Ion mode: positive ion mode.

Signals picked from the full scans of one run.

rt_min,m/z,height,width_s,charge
0.86,388.885,6.1e1,3,-
0.86,217.010,4.3e1,3,-
0.89,513.088,3.6e1,2,-
0.91,427.070,6.7e1,3,-
0.92,385.066,5.8e1,4,-
0.93,783.150,7.7e1,3,-
0.93,326.094,7.3e1,3,-
0.93,231.090,4.6e1,2,-
0.93,204.081,3.9e1,3,-
0.93,133.061,3.8e1,11,-
0.93,1751.372,3.8e1,3,-
0.93,175.108,3.5e1,4,-
0.93,941.718,3.2e1,2,-
0.93,115.041,2.6e1,4,-
0.94,136.064,7.6e1,2,-
0.94,174.075,5.3e1,2,-
0.94,525.639,5.2e1,4,-
0.94,712.134,5.0e1,2,-
0.94,1578.325,4.7e1,2,-
0.94,475.151,4.6e1,4,-
0.94,645.124,4.1e1,3,-
0.94,515.097,3.5e1,3,-
0.94,106.054,1.7e1,4,-
0.95,739.089,7.3e1,4,-
0.95,322.070,6.0e1,3,-
0.95,381.626,5.7e1,2,-
0.95,265.006,4.7e1,4,-
0.95,396.015,4.5e1,5,-
0.95,381.522,4.5e1,3,-
0.95,275.981,3.2e1,3,-
0.95,304.134,2.7e1,4,-
0.96,455.077,6.7e1,3,-
0.96,1543.207,6.2e1,3,-
0.96,454.987,4.2e1,3,-
0.96,799.045,3.4e1,4,-
0.96,456.983,2.8e1,3,-
0.97,247.035,6.4e1,6,-
0.97,553.017,3.8e1,4,-
0.98,585.063,5.0e1,3,-
0.98,219.023,2.6e1,5,-
0.98,537.030,1.8e1,6,-
0.98,530.025,1.7e1,5,-
1.00,280.937,7.4e1,4,-
1.00,169.012,3.9e1,4,-
1.00,210.934,2.8e1,4,-
1.00,116.075,2.8e1,7,-
1.01,463.037,3.6e1,4,-
1.01,531.026,2.9e1,8,-
1.02,489.164,3.8e1,6,-
1.02,149.067,1.5e1,4,-
1.02,807.105,1.5e1,4,-
1.03,837.057,2.7e1,9,-
1.04,396.007,4.5e1,15,-
1.06,174.889,1.9e1,6,-
1.06,105.116,1.9e1,8,-
1.08,141.964,1.5e1,6,-
1.10,230.983,2.4e1,5,-
1.10,321.956,1.7e1,4,-
1.10,169.006,1.6e1,6,-
1.12,247.031,4.2e1,13,-
1.12,291.007,2.9e1,5,-
1.12,115.044,1.7e1,3,-
1.13,157.014,3.4e1,6,-
1.13,264.014,2.1e1,5,-
1.14,277.962,6.7e1,6,-
1.14,205.947,2.7e1,6,-
1.14,291.016,2.6e1,5,-
1.16,102.060,2.3e1,7,-
1.16,384.059,1.8e1,5,-
1.17,113.965,1.8e1,8,-
1.18,494.991,2.5e1,10,-
1.20,543.094,6.1e1,3,-
1.21,362.982,4.5e1,5,-
1.22,147.076,4.5e1,5,-
1.23,365.090,5.6e1,6,-
1.23,230.984,2.1e1,5,-
1.23,396.016,3.6e1,6,-
1.23,261.027,2.0e1,6,-
1.24,141.961,2.4e1,6,-
1.24,150.064,2.2e1,3,-
1.24,305.979,1.5e1,3,-
1.26,275.988,3.3e1,6,-
1.28,127.042,2.6e1,5,-
1.28,158.964,1.4e1,6,-
1.29,115.043,1.5e1,12,-
1.29,514.092,6.3e1,3,-
1.29,460.172,3.8e1,4,-
1.30,128.955,1.8e1,7,-
1.31,338.085,1.5e1,5,-
1.32,146.093,7.6e1,3,-
1.32,136.063,7.3e1,4,-
1.32,101.030,1.9e1,3,-
1.32,133.058,1.9e1,9,-
1.32,346.951,1.4e1,3,-
1.33,112.056,4.0e1,2,-
1.34,161.091,7.2e1,3,-
1.34,124.042,5.2e1,3,-
1.35,393.954,3.8e1,5,-
1.35,419.934,2.3e1,3,-
1.35,263.952,1.7e1,5,-
